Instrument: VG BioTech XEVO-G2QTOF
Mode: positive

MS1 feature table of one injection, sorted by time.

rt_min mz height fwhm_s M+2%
5.30 369.120 5.5e2 1 -
5.30 575.181 6.3e2 1 -
5.30 535.182 4.1e2 2 -
5.30 398.160 4.5e2 1 -
5.30 159.963 3.2e2 0 -
5.30 503.317 3.0e2 1 -
5.30 202.133 3.2e2 1 -
5.31 202.126 3.6e2 2 -
5.31 158.001 2.9e2 1 -
5.31 535.176 3.5e2 1 -
5.31 218.104 3.0e2 1 -
5.31 112.016 4.2e2 1 -
5.31 138.128 4.0e2 1 -
5.32 182.986 3.5e2 1 -
5.32 517.165 2.6e2 1 -
5.32 398.169 4.4e2 1 -
5.32 182.982 2.9e2 1 -
5.32 543.210 3.4e2 2 -
5.33 184.989 2.8e2 1 -
5.34 128.953 3.7e2 1 -
5.34 184.982 3.7e2 1 -
5.35 113.964 2.6e2 4 -
5.35 171.995 3.2e2 3 -
5.36 171.993 3.5e2 1 -
5.36 112.016 4.2e2 1 -
5.36 182.986 4.6e2 1 -
5.36 159.966 2.6e2 1 -
5.37 169.979 2.9e2 1 -
5.37 158.000 4.5e2 1 -
5.37 171.991 2.8e2 3 -
5.37 141.958 5.2e2 2 -
5.37 207.066 3.9e2 4 -
5.37 169.975 2.9e2 1 -
5.39 158.004 4.2e2 5 -
5.39 575.182 5.2e2 2 -
5.39 169.975 2.7e2 1 -
5.39 199.988 4.6e2 2 -
5.39 110.521 3.0e2 1 -
5.40 184.988 4.3e2 1 -
5.40 158.001 2.6e2 1 -
5.40 112.016 3.9e2 1 -
5.40 128.951 3.4e2 4 -
5.41 543.198 3.6e2 1 -
5.41 323.258 2.8e2 1 -
5.41 503.325 4.2e2 1 -
5.41 159.966 3.0e2 1 -
5.42 154.990 2.7e2 2 -
5.43 171.994 3.3e2 1 -
5.44 182.985 4.1e2 2 -
5.44 209.154 2.8e2 2 -
5.45 163.113 3.3e2 1 -
5.45 113.962 3.4e2 1 -
5.45 159.965 3.5e2 2 -
5.45 189.093 3.5e2 1 -
5.46 161.096 6.2e2 1 -
5.46 366.039 2.7e2 1 -
5.46 179.108 5.2e2 3 -
5.47 581.165 3.3e2 2 -
5.47 128.952 4.1e2 4 -
5.47 154.989 3.8e2 1 -
5.47 182.989 3.3e2 2 -
5.47 421.185 4.8e2 3 -
5.47 199.989 3.7e2 1 -
5.47 597.131 3.0e2 2 -
5.48 133.102 3.3e2 1 -
5.48 596.119 4.9e2 2 -
5.48 526.194 4.6e2 3 -
5.48 335.063 2.9e2 1 -
5.48 526.215 3.1e2 1 -
5.48 597.116 2.9e2 1 -
5.50 111.521 2.7e2 1 -
5.51 113.964 2.7e2 1 -
5.51 184.987 2.7e2 2 -
5.51 156.966 3.1e2 1 -
5.53 176.972 3.3e2 1 -
5.54 199.988 4.7e2 3 -
5.54 159.964 3.2e2 2 -
5.55 130.009 2.6e2 1 -
5.55 199.993 3.3e2 1 -
5.55 184.985 2.9e2 3 -
5.55 141.959 5.1e2 5 -
5.55 335.061 2.7e2 1 -
5.56 559.201 4.6e2 3 -
5.56 225.148 2.7e2 1 -
5.57 171.993 3.8e2 1 -
5.57 169.978 3.4e2 1 -
5.57 199.987 3.2e2 2 -
5.58 137.989 2.6e2 2 -
5.58 128.950 3.9e2 2 -
5.58 171.991 3.6e2 1 -
5.59 199.990 3.8e2 2 -
5.59 154.990 4.3e2 1 -
5.60 158.004 4.3e2 2 -
5.60 187.959 2.6e2 1 -
5.60 110.520 3.2e2 1 -
5.61 182.986 5.5e2 1 -
5.61 171.148 2.9e2 1 -
5.61 130.969 4.1e2 1 -
5.62 199.991 3.8e2 2 -
5.62 182.989 3.0e2 1 -
